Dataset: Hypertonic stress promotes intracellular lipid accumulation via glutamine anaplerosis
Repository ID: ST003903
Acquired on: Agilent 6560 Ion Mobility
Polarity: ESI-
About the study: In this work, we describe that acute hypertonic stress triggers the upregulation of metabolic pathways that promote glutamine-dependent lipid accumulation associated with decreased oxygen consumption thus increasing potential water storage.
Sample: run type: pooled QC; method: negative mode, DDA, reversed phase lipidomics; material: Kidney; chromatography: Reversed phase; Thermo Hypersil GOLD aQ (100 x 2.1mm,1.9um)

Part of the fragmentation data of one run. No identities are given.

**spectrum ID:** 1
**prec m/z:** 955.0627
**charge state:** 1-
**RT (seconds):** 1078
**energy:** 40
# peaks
• [214.9923, 89]
• [263.0131, 84]
• [343.0350, 70]
• [345.0143, 94]
• [377.0281, 87]
• [377.0712, 70]
• [452.9899, 100]
• [528.0634, 76]
• [701.0242, 90]
• [709.0031, 97]
END

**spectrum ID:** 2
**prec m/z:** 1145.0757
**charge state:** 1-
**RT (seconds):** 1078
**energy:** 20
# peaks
• [325.1824, 30]
• [344.9750, 44]
• [366.9749, 46]
• [427.3165, 37]
• [746.9931, 34]
• [865.0604, 32]
• [877.0405, 41]
• [934.0621, 48]
• [996.9203, 32]
• [1080.9342, 100]
END

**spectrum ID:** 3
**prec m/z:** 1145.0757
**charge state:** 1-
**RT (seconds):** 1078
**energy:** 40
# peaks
• [198.9946, 58]
• [214.9913, 94]
• [323.0312, 87]
• [371.1349, 47]
• [652.9450, 52]
• [676.0511, 55]
• [797.6436, 46]
• [901.4661, 99]
• [961.0364, 50]
• [1080.9313, 100]
END

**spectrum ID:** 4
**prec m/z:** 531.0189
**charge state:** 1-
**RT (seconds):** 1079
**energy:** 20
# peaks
• [244.0121, 69]
• [306.9948, 70]
• [324.9841, 73]
• [358.9843, 91]
• [386.9854, 93]
• [392.9899, 61]
• [407.0078, 100]
• [430.9759, 73]
• [431.9959, 76]
• [463.3716, 65]
END

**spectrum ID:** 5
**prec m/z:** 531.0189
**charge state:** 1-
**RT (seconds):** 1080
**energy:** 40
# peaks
• [189.0201, 61]
• [189.9841, 55]
• [247.0298, 59]
• [252.9840, 60]
• [258.9898, 83]
• [302.9836, 82]
• [326.9875, 100]
• [327.9869, 59]
• [342.9762, 85]
• [409.0328, 53]
END

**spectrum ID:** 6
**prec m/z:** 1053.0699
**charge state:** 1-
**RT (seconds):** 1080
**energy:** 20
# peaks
• [255.2315, 48]
• [358.2289, 58]
• [625.9995, 51]
• [699.0440, 61]
• [709.9936, 53]
• [869.0773, 45]
• [922.6702, 56]
• [993.0901, 63]
• [1013.0557, 45]
• [1053.0739, 100]
END

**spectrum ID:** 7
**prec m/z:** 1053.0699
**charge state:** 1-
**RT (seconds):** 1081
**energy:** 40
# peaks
• [112.9838, 99]
• [116.9978, 70]
• [238.9910, 75]
• [246.1418, 100]
• [294.0133, 69]
• [380.9791, 97]
• [458.9976, 81]
• [535.0064, 63]
• [561.0328, 82]
• [683.0092, 69]
END

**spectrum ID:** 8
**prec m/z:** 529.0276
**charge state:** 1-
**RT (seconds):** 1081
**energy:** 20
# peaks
• [144.9891, 100]
• [221.0222, 81]
• [285.0163, 88]
• [313.9775, 83]
• [344.9999, 79]
• [352.9780, 79]
• [385.0007, 73]
• [405.0162, 74]
• [408.9825, 87]
• [478.3585, 100]
END

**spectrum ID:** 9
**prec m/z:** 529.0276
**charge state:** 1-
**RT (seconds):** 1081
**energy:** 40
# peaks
• [141.1251, 37]
• [216.9924, 70]
• [246.9986, 36]
• [250.9908, 52]
• [265.0330, 31]
• [290.9855, 40]
• [308.9651, 31]
• [314.9779, 44]
• [330.9789, 100]
• [430.3304, 58]
END

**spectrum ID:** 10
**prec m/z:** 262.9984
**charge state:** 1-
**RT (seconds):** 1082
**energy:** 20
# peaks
• [129.0069, 23]
• [156.0026, 10]
• [175.8014, 20]
• [194.9897, 16]
• [202.9862, 81]
• [214.9912, 28]
• [222.9873, 100]
• [223.0000, 89]
• [244.1707, 56]
• [252.7895, 28]
END

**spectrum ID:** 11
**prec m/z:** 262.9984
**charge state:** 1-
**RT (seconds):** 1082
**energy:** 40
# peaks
• [155.9635, 8]
• [166.9921, 100]
• [175.1188, 11]
• [181.7914, 9]
• [185.7894, 9]
• [193.0856, 8]
• [209.8312, 14]
• [211.9163, 7]
• [242.0766, 17]
• [253.7411, 7]
END

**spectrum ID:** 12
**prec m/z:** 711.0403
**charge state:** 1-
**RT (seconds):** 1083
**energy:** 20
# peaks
• [187.0005, 56]
• [230.9996, 90]
• [355.1992, 65]
• [378.9905, 53]
• [440.9924, 55]
• [507.9684, 53]
• [511.0000, 100]
• [526.9893, 65]
• [531.0059, 76]
• [651.0298, 62]
END
